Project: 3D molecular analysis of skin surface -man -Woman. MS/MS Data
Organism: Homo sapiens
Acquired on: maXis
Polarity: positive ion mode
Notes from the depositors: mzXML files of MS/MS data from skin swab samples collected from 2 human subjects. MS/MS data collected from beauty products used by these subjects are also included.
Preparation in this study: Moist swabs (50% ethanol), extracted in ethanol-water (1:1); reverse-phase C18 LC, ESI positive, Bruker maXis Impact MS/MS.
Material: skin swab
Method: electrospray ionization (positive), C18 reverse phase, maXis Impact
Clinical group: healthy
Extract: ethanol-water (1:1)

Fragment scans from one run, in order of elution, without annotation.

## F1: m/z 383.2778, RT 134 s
+++ (above 25% of base peak): [176.1232; 201.1289; 203.1237; 212.0934; 234.1667; 254.1627; 301.1466; 314.7953; 324.1544; 326.0636; 362.9923; 367.1974; 368.3395; 383.2831]

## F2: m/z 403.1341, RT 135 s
+++ (above 25% of base peak): [137.0651; 195.1507; 233.2025; 240.8906; 308.0555; 324.0543; 343.1115; 361.1747; 367.7708; 370.1525; 391.1893; 399.2251; 401.2956; 403.1323]

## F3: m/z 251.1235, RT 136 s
+++ (above 25% of base peak): [158.9939; 227.0465; 228.0673; 251.1247]
++ (5-25%): [137.0557; 155.1104; 175.9807; 183.0388; 204.0354; 209.0437; 217.2080; 218.9892; 232.0854; 235.0846]

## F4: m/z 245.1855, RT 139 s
+++ (above 25% of base peak): [86.0924; 88.8848; 135.1239; 160.9624; 180.1289; 189.1255; 197.1100; 199.1819; 202.0897; 219.9709; 224.1110; 234.1882; 243.1259; 245.1862]

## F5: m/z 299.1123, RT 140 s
+++ (above 25% of base peak): [129.1009; 163.0703; 173.1328; 223.0486; 225.1132; 242.0564; 247.0017; 249.1050; 257.2450; 259.0661; 262.1699; 268.0706; 281.1138; 297.1226]

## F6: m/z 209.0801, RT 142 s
+++ (above 25% of base peak): [107.0811; 149.1089; 178.0566; 207.1028; 209.0768]
++ (5-25%): [105.8694; 161.9638; 192.9519]
+ (below 5%): [164.1010]

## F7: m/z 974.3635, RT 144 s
+++ (above 25% of base peak): [185.0791; 317.1251; 333.1054; 369.1286; 371.0870; 433.0538; 489.1063; 494.8318; 496.1966; 501.1522; 503.1499; 531.1819; 737.2297; 928.1189]

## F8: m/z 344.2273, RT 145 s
+++ (above 25% of base peak): [103.0278; 131.0553; 133.0856; 170.0616; 177.1084; 183.1519; 185.0821; 214.1196; 246.1610; 253.0312; 282.1860; 299.0744; 327.2003; 328.2162]

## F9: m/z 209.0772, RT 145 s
+++ (above 25% of base peak): [110.0319; 151.1159; 209.0770]
++ (5-25%): [99.0431; 109.0632; 146.0384; 153.0869; 154.8130; 178.0859; 183.9770; 187.9941; 190.9638; 207.0685; 207.1974]

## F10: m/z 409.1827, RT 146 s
+++ (above 25% of base peak): [407.1764; 409.1839]
++ (5-25%): [149.1285; 193.0903; 203.0898; 205.9903; 239.0899; 254.1089; 257.2787; 258.1349; 265.1561; 320.1323; 323.2200; 325.8912]

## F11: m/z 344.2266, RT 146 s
+++ (above 25% of base peak): [95.0782; 98.9775; 122.0318; 153.0549; 164.0782; 185.0789; 187.9287; 199.0316; 221.1333; 228.0643; 273.0866; 283.1437; 327.1997; 328.2009]

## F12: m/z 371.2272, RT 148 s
+++ (above 25% of base peak): [113.0567; 133.0840; 202.0500; 211.1061; 265.0620; 280.1035; 298.1767; 307.1477; 308.0693; 325.3236; 354.0685; 354.1547; 357.3869; 369.1829]

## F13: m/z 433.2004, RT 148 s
+++ (above 25% of base peak): [431.2045; 433.2036]
++ (5-25%): [176.0756; 209.0925; 212.0209; 231.1172; 281.1404; 297.1088; 303.0768; 314.2622; 343.1660; 413.1793; 421.7064; 428.2093]

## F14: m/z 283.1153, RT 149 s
+++ (above 25% of base peak): [121.0968; 134.0225; 163.1487; 173.1012; 197.1406; 209.1153; 241.0138; 243.1347; 263.1567; 267.1640; 281.1000; 281.1372; 283.1143]
++ (5-25%): [153.1261]

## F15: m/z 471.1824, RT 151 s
+++ (above 25% of base peak): [455.2471; 469.1639; 471.1822]
++ (5-25%): [105.1130; 120.0827; 177.1309; 195.1950; 199.0988; 199.1438; 245.2499; 270.0820; 297.0950; 451.9427; 452.5438]

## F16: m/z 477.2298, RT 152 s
+++ (above 25% of base peak): [477.2285]
++ (5-25%): [189.0572; 221.0497; 257.0903; 266.1195; 281.1740; 317.0984; 343.2104; 358.1550; 381.0681; 386.1160; 397.1241; 452.9464; 473.9351]

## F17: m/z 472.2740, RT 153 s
+++ (above 25% of base peak): [455.2471; 456.2567; 457.2462; 457.2799]
++ (5-25%): [126.0571; 149.0239; 175.0578; 261.1227; 284.1544; 289.1592; 382.1177; 414.2887; 461.7738; 469.5387]

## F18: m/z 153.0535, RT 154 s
+++ (above 25% of base peak): [97.9702; 99.0250; 110.9210; 120.0261; 125.0574; 134.0433; 136.0509; 151.0938; 153.0547]
++ (5-25%): [93.0283; 110.0152; 119.0859; 135.0777; 151.0694]

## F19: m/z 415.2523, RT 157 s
+++ (above 25% of base peak): [116.0646; 131.0645; 176.9986; 220.9787; 239.1453; 239.1699; 266.1682; 288.1076; 307.0572; 336.0764; 349.1240; 397.2034; 413.2610; 415.2542]

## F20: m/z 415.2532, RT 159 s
+++ (above 25% of base peak): [94.9501; 133.0823; 177.1105; 178.1151; 195.0921; 250.0762; 324.2368; 341.1743; 365.1645; 392.1343; 413.2091; 413.2686; 415.2500]
++ (5-25%): [156.1059]

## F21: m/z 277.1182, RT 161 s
+++ (above 25% of base peak): [120.0775; 130.8799; 166.0844; 231.1134; 277.1174]
++ (5-25%): [121.0837; 131.0849; 171.0961; 206.9968; 220.1295; 225.1429; 231.1453; 235.0499; 258.2562]

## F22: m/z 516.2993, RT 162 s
+++ (above 25% of base peak): [499.2769; 500.2754; 516.3025]
++ (5-25%): [111.0426; 151.1011; 288.1515; 307.1093; 343.2396; 369.1113; 374.0835; 423.1625; 500.7643; 501.2771; 513.2132]

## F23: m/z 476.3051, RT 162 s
+++ (above 25% of base peak): [459.2771; 476.3051]
++ (5-25%): [115.0504; 133.0848; 177.1124; 265.1624; 297.1476; 383.8430; 405.7249; 407.1493; 455.1471; 460.2815; 461.2868; 474.2293]

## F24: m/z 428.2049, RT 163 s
+++ (above 25% of base peak): [104.0809; 120.0347; 132.1146; 171.1039; 209.0780; 210.1125; 219.1775; 223.1139; 225.1149; 289.0745; 292.0906; 334.1197; 393.0925; 428.2060]

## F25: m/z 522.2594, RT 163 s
+++ (above 25% of base peak): [193.0569; 234.0937; 265.1041; 273.0930; 281.1304; 299.0880; 309.1356; 317.1446; 362.1433; 406.1339; 423.6745; 439.2260; 464.7465; 522.2597]

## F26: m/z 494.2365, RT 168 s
+++ (above 25% of base peak): [185.0393; 211.0751; 223.0711; 225.0912; 253.1015; 279.1374; 295.1317; 297.1458; 313.1404; 314.1411; 315.1627; 404.4749; 489.9514; 491.2481]

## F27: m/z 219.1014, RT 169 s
+++ (above 25% of base peak): [155.0705; 173.0799; 201.0891; 217.1058; 219.0993]
++ (5-25%): [120.9960; 127.0780; 143.0781; 157.0671; 175.0812; 185.0527; 189.0905; 197.0958; 199.0893]

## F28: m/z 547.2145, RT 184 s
+++ (above 25% of base peak): [267.1583; 285.1313; 547.2161]
++ (5-25%): [165.1096; 181.0730; 185.1179; 245.9393; 335.1938; 335.6603; 395.1353; 421.1997; 454.2220; 508.9793; 513.1772]

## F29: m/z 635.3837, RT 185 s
+++ (above 25% of base peak): [181.0436; 191.0684; 267.1575; 339.1732; 371.7469; 393.1839; 425.1672; 504.3295; 544.8744; 591.3696; 596.7868; 623.1715; 633.2330; 635.3826]

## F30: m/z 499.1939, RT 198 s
+++ (above 25% of base peak): [499.1942]
++ (5-25%): [87.0460; 151.0369; 154.0710; 181.0477; 193.0860; 234.0572; 283.1534; 404.2310; 407.1534; 436.2031; 496.6862; 497.1881; 497.2804]

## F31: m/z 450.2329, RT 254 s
+++ (above 25% of base peak): [155.0695; 433.2065; 434.2141]
++ (5-25%): [120.1088; 127.0780; 138.0312; 139.1112; 155.0978; 169.1257; 210.1065; 232.0971; 282.9484; 433.2697; 436.2205]

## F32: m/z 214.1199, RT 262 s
+++ (above 25% of base peak): [111.0425; 113.0905; 125.9900; 139.1113; 141.0973; 167.0383; 167.1181; 195.1337; 203.1236; 205.1026]
++ (5-25%): [201.8604]

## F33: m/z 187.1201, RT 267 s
+++ (above 25% of base peak): [107.0481; 127.0646; 141.0892; 167.9683; 168.9628; 169.1233; 187.1207]
++ (5-25%): [85.0245; 115.9659; 133.0634; 146.9272; 164.9920; 167.1413]
+ (below 5%): [121.8426]

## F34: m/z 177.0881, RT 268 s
+++ (above 25% of base peak): [106.9903; 113.0121; 147.0550; 159.0890; 170.0711; 177.0868]
++ (5-25%): [97.9838; 113.0883; 119.0901; 121.0617; 139.0103; 158.1115]

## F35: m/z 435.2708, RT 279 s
+++ (above 25% of base peak): [433.2180; 435.2711]
++ (5-25%): [195.0696; 205.1281; 214.0628; 235.1360; 250.7502; 275.1422; 278.1248; 303.1561; 315.1904; 367.1367; 382.1015; 433.2553]

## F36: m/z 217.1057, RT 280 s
+++ (above 25% of base peak): [151.0716; 158.1039; 183.1354; 199.1267; 212.7486; 217.1050]
++ (5-25%): [126.9097; 127.0398; 160.1198; 166.1366; 169.9861; 173.0854; 193.0982; 193.9648]

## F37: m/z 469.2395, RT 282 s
+++ (above 25% of base peak): [146.0889; 240.2298; 296.2312; 337.0986; 368.0836; 413.2603; 467.2312; 467.2697; 469.2464]
++ (5-25%): [123.0474; 128.0582; 191.9883; 341.3029; 450.3111]

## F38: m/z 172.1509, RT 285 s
+++ (above 25% of base peak): [110.9712; 115.0354; 125.1313; 128.1104; 131.9989; 150.0387; 153.8659; 154.0684; 155.0953; 170.0459; 172.1528]

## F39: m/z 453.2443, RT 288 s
+++ (above 25% of base peak): [109.1068; 133.0999; 149.0943; 167.1079; 204.0977; 209.0838; 209.1201; 254.0579; 262.1569; 291.2035; 293.2210; 393.1675; 451.2180; 451.2619]

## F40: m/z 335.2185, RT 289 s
+++ (above 25% of base peak): [335.2169]
++ (5-25%): [123.0054; 183.1006; 195.0948; 216.0067; 243.0729; 245.0832; 258.1602; 272.8792; 289.1455; 289.1760; 315.1554; 316.3260; 333.1619]

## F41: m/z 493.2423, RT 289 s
+++ (above 25% of base peak): [143.1044; 146.0912; 153.0942; 231.0614; 260.1659; 269.1049; 271.1165; 298.2522; 321.1512; 359.2780; 363.1552; 402.0290; 457.2469; 491.3379]

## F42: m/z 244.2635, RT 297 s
+++ (above 25% of base peak): [149.0191; 183.0468; 198.0920; 207.1716; 244.2614]
++ (5-25%): [163.1489; 225.9202; 237.0783; 242.1524]

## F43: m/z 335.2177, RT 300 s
+++ (above 25% of base peak): [333.2057; 335.2193]
++ (5-25%): [130.0659; 131.8333; 227.0731; 311.1717; 316.2831; 333.1639]
+ (below 5%): [205.0854; 226.1203; 287.1014; 307.1020; 313.1339; 317.2999]

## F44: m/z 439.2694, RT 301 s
+++ (above 25% of base peak): [121.8425; 125.0956; 133.0656; 151.1181; 165.1325; 230.1485; 240.1647; 307.1788; 325.1437; 355.2071; 355.2525; 421.2932; 424.1986; 437.2566]

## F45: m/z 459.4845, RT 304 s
+++ (above 25% of base peak): [212.2374; 230.2491; 231.2481; 357.2250; 371.1177; 395.2184; 428.2051]
++ (5-25%): [157.0847; 174.0873; 177.0568; 216.1385; 364.1534; 396.9691; 413.1590]

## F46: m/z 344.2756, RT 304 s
+++ (above 25% of base peak): [81.9602; 133.1002; 147.0793; 187.1136; 219.1569; 227.1213; 227.1993; 227.9829; 240.2502; 241.2333; 243.0668; 253.9628; 264.0875; 344.2783]

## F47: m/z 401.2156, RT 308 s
+++ (above 25% of base peak): [168.9394; 171.1416; 172.1441; 188.0647; 299.7110; 306.2063; 378.6895; 390.2207; 391.1964; 394.7195; 398.6915; 399.2491; 399.2815; 401.2165]

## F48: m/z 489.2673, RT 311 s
+++ (above 25% of base peak): [105.8549; 135.0035; 155.0804; 171.1378; 222.0181; 224.0720; 228.1571; 231.1279; 274.9707; 302.1763; 470.3579; 486.7884; 487.2922; 489.2608]

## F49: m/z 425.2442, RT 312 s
+++ (above 25% of base peak): [135.0798; 171.1380; 223.1643; 225.1101; 311.1649; 341.1961; 344.6643; 347.1592; 349.2240; 378.1140; 383.1218; 423.2043; 423.2340; 425.2444]

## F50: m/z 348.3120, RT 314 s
+++ (above 25% of base peak): [131.0849; 135.0013; 149.9949; 166.1188; 167.0770; 247.1486; 254.0992; 294.2750; 307.1023; 309.1339; 330.2988; 331.1884; 331.3025; 348.3122]

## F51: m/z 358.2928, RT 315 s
+++ (above 25% of base peak): [141.1234; 155.1104; 226.2284; 266.1584; 268.1199; 269.9774; 281.1672; 283.0023; 284.2056; 304.2075; 314.6682; 326.1570; 328.7537; 358.2903]

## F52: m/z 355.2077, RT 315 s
+++ (above 25% of base peak): [143.1069; 171.0985; 173.1302; 225.1610; 243.0141; 252.1171; 295.1840; 297.0986; 298.1389; 307.1094; 307.1408; 322.7656; 335.7151; 355.2076]

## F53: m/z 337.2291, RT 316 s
+++ (above 25% of base peak): [130.9961; 171.0467; 179.9927; 221.0378; 223.1675; 227.0704; 295.0917; 296.7282; 303.2259; 307.1478; 321.1582; 331.6542; 335.2155; 335.2568]

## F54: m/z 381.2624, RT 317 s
+++ (above 25% of base peak): [128.0739; 319.1179; 326.1568; 379.2154; 381.2619]
++ (5-25%): [110.0673; 163.1183; 165.9367; 192.1454; 274.1892; 293.1494; 317.2044; 327.2396; 341.0602]

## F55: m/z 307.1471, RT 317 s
+++ (above 25% of base peak): [131.0803; 137.0602; 176.0993; 179.1071; 182.1458; 184.8634; 209.0521; 214.0805; 216.1062; 261.1395; 264.1004; 291.2039; 305.1785; 305.2113]

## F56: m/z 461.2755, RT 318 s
+++ (above 25% of base peak): [157.0023; 171.1018; 183.1382; 227.1309; 233.9443; 269.9870; 273.1661; 274.1771; 364.1911; 380.2715; 400.9401; 413.1951; 443.2658; 447.0098]

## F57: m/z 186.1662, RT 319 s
+++ (above 25% of base peak): [186.1654]
++ (5-25%): [82.9760; 100.9914; 112.0283; 128.1103; 128.9493; 128.9787; 142.1204; 143.1282; 145.9589; 152.0002; 156.0635; 169.0844; 178.0804]

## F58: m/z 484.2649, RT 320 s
+++ (above 25% of base peak): [173.1562; 174.0242; 209.0462; 234.1788; 249.1738; 273.1191; 324.2114; 335.3065; 423.3056; 449.3314; 466.1545; 466.2663; 467.3972; 475.2134]

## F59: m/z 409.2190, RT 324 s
+++ (above 25% of base peak): [409.2184]
++ (5-25%): [147.9955; 156.9799; 177.0541; 241.0262; 251.1256; 257.0486; 267.1169; 293.1732; 373.2040; 392.2485; 407.2349; 407.2750; 407.7036]

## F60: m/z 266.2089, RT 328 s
+++ (above 25% of base peak): [149.0943; 174.0531; 209.0751; 220.1066; 223.0781; 266.2090]
++ (5-25%): [86.0332; 112.8980; 151.1109; 171.1187; 207.0941; 209.1499; 211.0569; 251.1982]
